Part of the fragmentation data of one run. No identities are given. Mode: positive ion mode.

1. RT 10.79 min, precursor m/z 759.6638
254.8227=367 256.8200=623 430.6964=435 434.6926=455 486.6571=461 488.6541=999 490.6522=590 544.6144=367 546.6130=701 548.6119=459

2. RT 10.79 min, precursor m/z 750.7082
256.8224=341 372.7418=579 374.7347=710 376.7325=590 427.7389=579 428.7017=346 430.6948=999 432.6942=800 483.6963=340 488.6575=425

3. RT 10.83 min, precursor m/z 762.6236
254.8246=373 370.7430=378 430.6987=766 432.6933=358 488.6547=408 490.6544=766 492.6548=593 546.6091=699 548.6099=999 550.6093=578

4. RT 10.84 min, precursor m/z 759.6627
256.8193=434 372.7394=254 430.6971=468 432.6939=348 434.6938=265 488.6581=496 492.6530=999 544.6172=559 546.6108=896 548.6086=486

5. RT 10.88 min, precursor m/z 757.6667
254.8240=450 428.6990=365 430.6954=367 432.6973=828 434.6929=828 436.6856=461 488.6570=572 490.6508=999 492.6543=646 546.6165=600

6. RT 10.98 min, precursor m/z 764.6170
254.8242=726 256.8212=756 430.6976=723 432.6944=686 486.6506=668 490.6502=741 546.6174=571 548.6136=735 550.6056=999 552.6100=647

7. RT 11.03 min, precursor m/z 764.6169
256.8224=606 372.7399=523 430.6997=396 432.6975=402 488.6541=908 546.6080=535 548.6105=693 550.6091=999 552.6075=648 606.5662=614

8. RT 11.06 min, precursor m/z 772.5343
198.8628=534 254.8253=426 256.8199=999 370.7430=530 372.7375=487 374.7367=472 430.7006=509 488.6506=502 490.6521=466 548.6189=515

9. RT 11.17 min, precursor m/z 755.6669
256.8191=349 372.7374=340 428.7009=287 430.6981=461 432.6921=999 434.6933=861 486.6569=430 488.6525=787 490.6513=747 546.6177=338

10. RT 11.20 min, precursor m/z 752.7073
254.8249=232 256.8182=354 372.7392=350 428.7027=338 430.6992=999 432.6941=981 434.6909=580 486.6584=594 488.6555=651 490.6537=218

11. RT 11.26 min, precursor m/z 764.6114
198.8578=511 374.7375=389 430.6915=422 432.6945=519 434.6901=346 546.6118=514 548.6121=643 550.6046=999 604.5745=420 606.5662=391

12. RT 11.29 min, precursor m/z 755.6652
256.8166=345 258.8131=323 374.7336=272 430.6961=815 432.6916=999 434.6878=540 486.6527=386 488.6545=836 490.6505=652 546.6069=383

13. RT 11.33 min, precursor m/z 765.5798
196.8651=517 254.8218=463 256.8181=807 430.7012=576 432.6933=449 490.6559=515 548.6083=716 550.6067=999 552.6092=489 606.5770=473

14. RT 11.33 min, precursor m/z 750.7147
256.8214=307 372.7375=377 374.7332=266 427.7359=373 428.6999=630 430.6969=930 432.6915=999 483.6975=414 485.6965=356 486.6572=257

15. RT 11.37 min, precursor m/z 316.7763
80.9442=687 82.9452=916 198.8614=687 213.1070=958 232.1196=791 236.1044=666 237.1440=614 256.1297=999 275.1290=718 315.1738=697

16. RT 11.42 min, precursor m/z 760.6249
254.8280=387 428.6984=335 430.6958=802 432.6962=537 436.6899=485 488.6559=932 490.6525=628 544.6233=490 546.6156=713 548.6107=999

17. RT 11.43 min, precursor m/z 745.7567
367.7841=204 369.7800=434 370.7423=486 372.7383=999 374.7362=438 423.7409=292 427.7383=403 428.6997=234 430.6976=392 483.6938=317

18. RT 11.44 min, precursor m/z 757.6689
370.7419=482 428.7005=433 432.6936=811 434.6907=353 436.6893=410 488.6582=999 490.6539=946 492.6522=500 546.6212=399 548.6129=477

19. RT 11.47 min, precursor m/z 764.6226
254.8257=247 256.8212=339 430.6935=278 432.6968=652 488.6560=498 494.6516=480 548.6135=999 550.6105=664 604.5773=231 606.5681=311

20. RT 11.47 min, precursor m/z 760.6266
372.7400=546 428.7042=460 430.7010=532 432.6948=530 488.6557=561 490.6530=688 492.6523=713 546.6152=999 548.6082=760 550.6092=517

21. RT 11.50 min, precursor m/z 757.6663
374.7383=242 430.6961=265 432.6952=508 434.6878=424 436.6902=224 438.6831=224 488.6563=722 490.6525=999 492.6522=429 548.6138=557

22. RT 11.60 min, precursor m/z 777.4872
200.8613=269 254.8229=823 256.8207=999 260.8095=403 372.7406=744 374.7371=339 430.6974=670 432.6930=496 457.7142=280 488.6566=269

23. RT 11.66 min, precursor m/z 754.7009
376.7292=288 428.7061=473 430.6976=637 432.6949=660 434.6872=690 485.6924=248 486.6605=262 487.6944=288 488.6563=999 490.6507=954

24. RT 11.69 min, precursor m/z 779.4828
196.8661=332 200.8620=290 254.8240=410 256.8181=689 258.8191=385 372.7379=561 374.7345=405 376.7235=251 430.6926=999 490.6548=282

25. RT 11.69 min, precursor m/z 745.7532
256.8235=272 314.7743=260 369.7776=302 370.7425=483 371.7764=255 372.7379=999 425.7426=458 427.7376=221 428.6982=677 430.6924=418

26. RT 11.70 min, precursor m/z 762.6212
254.8221=647 430.6946=788 432.6954=569 488.6592=999 490.6531=629 492.6564=662 546.6140=936 548.6099=838 550.6121=554 604.5738=566

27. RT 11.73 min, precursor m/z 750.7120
372.7369=636 374.7357=544 425.7419=256 428.6990=433 430.6984=999 432.6939=624 483.6974=271 485.6989=320 486.6562=504 490.6628=222

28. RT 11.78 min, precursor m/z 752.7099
256.8229=218 372.7375=253 374.7347=342 428.7014=259 430.6946=861 432.6940=999 434.6851=326 486.6560=318 488.6535=583 490.6550=595

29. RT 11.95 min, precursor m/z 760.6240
254.8203=277 256.8188=401 374.7347=448 430.6949=432 432.6937=314 488.6579=508 490.6551=999 546.6136=614 548.6102=674 550.6041=535

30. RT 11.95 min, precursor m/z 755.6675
254.8212=264 428.6971=267 430.6933=431 432.6931=635 434.6920=594 486.6632=225 487.6973=263 488.6531=845 490.6508=999 546.6151=263

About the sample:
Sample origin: Porites
MS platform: maXis
Study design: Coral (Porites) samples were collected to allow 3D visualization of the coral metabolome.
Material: coral tissue
Study: 3D Coral Metabolomics
Tags: coral
Repository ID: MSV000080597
